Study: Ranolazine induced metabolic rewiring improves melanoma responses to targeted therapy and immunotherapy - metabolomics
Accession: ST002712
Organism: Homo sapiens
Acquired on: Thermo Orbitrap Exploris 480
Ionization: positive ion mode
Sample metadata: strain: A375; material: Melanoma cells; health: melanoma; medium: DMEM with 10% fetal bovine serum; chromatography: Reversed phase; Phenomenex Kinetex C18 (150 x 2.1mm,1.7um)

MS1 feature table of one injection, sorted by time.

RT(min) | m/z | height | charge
0.67 | 237.996 | 2.1e5 | -
0.67 | 87.081 | 2.0e5 | -
0.67 | 114.066 | 1.4e5 | -
0.67 | 298.082 | 1.4e5 | -
0.67 | 129.066 | 1.3e5 | -
0.67 | 101.096 | 1.1e5 | -
0.67 | 323.012 | 1.0e5 | -
0.67 | 299.258 | 9.2e4 | -
0.67 | 73.065 | 8.8e4 | -
0.68 | 146.118 | 7.7e5 | -
0.68 | 297.082 | 6.9e5 | -
0.68 | 154.059 | 5.3e5 | -
0.68 | 133.074 | 4.4e5 | -
0.68 | 74.060 | 3.6e5 | -
0.68 | 223.064 | 2.5e5 | -
0.68 | 299.062 | 1.8e5 | -
0.68 | 242.642 | 1.2e5 | -
0.68 | 375.966 | 9.6e4 | -
0.68 | 299.079 | 8.5e4 | -
0.68 | 332.095 | 7.9e5 | -
0.68 | 664.117 | 6.0e5 | -
0.68 | 686.099 | 5.4e5 | -
0.68 | 354.077 | 3.0e5 | -
0.68 | 310.113 | 2.9e5 | -
0.68 | 114.073 | 9.0e4 | -
0.69 | 141.066 | 1.9e5 | -
0.69 | 192.987 | 1.9e5 | -
0.69 | 104.071 | 8.7e4 | -
0.69 | 220.019 | 8.6e5 | -
0.69 | 368.029 | 8.1e5 | -
0.69 | 212.053 | 7.7e5 | -
0.69 | 176.055 | 7.7e5 | -
0.69 | 102.128 | 7.2e5 | -
0.69 | 113.116 | 6.8e5 | -
0.69 | 226.045 | 6.7e5 | -
0.69 | 366.041 | 6.5e5 | -
0.69 | 241.155 | 6.3e5 | -
0.69 | 348.070 | 6.2e5 | -
0.69 | 489.954 | 6.0e5 | -
0.69 | 390.011 | 5.1e5 | -
0.69 | 433.992 | 4.4e5 | -
0.69 | 613.955 | 4.4e5 | -
0.69 | 551.955 | 4.0e5 | -
0.69 | 491.951 | 3.7e5 | -
0.69 | 160.133 | 3.6e5 | -
0.69 | 136.076 | 3.2e5 | -
0.69 | 609.913 | 2.8e5 | -
0.69 | 549.910 | 2.6e5 | -
0.69 | 130.086 | 2.5e5 | -
0.69 | 187.108 | 2.0e5 | -
0.69 | 509.970 | 2.0e5 | -
0.69 | 173.092 | 1.6e5 | -
0.70 | 236.998 | 8.7e5 | -
0.70 | 188.035 | 5.2e5 | -
0.70 | 234.025 | 5.1e5 | -
0.70 | 360.047 | 4.7e5 | -
0.70 | 176.066 | 4.6e5 | -
0.70 | 591.973 | 4.3e5 | -
0.70 | 200.975 | 4.2e5 | -
0.70 | 227.410 | 3.4e5 | -
0.70 | 210.017 | 3.1e5 | -
0.70 | 258.933 | 2.7e5 | -
0.70 | 258.980 | 2.7e5 | -
0.70 | 296.025 | 2.1e5 | -
0.70 | 611.910 | 1.6e5 | -
0.70 | 238.045 | 1.3e5 | -
0.70 | 128.071 | 8.0e4 | -
0.70 | 90.977 | 8.9e5 | -
0.70 | 232.154 | 3.5e5 | -
0.70 | 441.189 | 3.1e5 | -
0.70 | 135.003 | 2.8e5 | -
0.70 | 158.964 | 2.3e5 | -
0.70 | 208.982 | 1.6e5 | -
0.70 | 208.131 | 1.6e5 | -
0.70 | 353.266 | 1.0e5 | -
0.70 | 185.115 | 8.3e4 | -
0.70 | 195.119 | 8.1e4 | -
0.71 | 218.920 | 4.2e5 | -
0.71 | 460.762 | 4.2e5 | -
0.71 | 324.808 | 3.3e5 | -
0.71 | 382.767 | 3.2e5 | -
0.71 | 266.850 | 2.6e5 | -
0.71 | 268.894 | 2.6e5 | -
0.71 | 462.806 | 2.6e5 | -
0.71 | 264.853 | 2.5e5 | -
0.71 | 326.805 | 2.1e5 | -
0.71 | 494.742 | 1.6e5 | -
0.71 | 106.050 | 1.5e5 | -
0.71 | 538.705 | 1.1e5 | -
0.71 | 522.762 | 1.0e5 | -
0.71 | 202.904 | 9.3e4 | -
0.71 | 207.059 | 8.9e4 | -
0.71 | 270.891 | 8.8e4 | -
0.71 | 432.694 | 8.1e5 | -
0.71 | 454.723 | 7.7e5 | -
0.71 | 458.717 | 7.0e5 | -
0.71 | 370.741 | 6.5e5 | -
0.71 | 400.759 | 6.2e5 | -
0.71 | 514.679 | 6.1e5 | -
0.71 | 516.676 | 5.8e5 | -
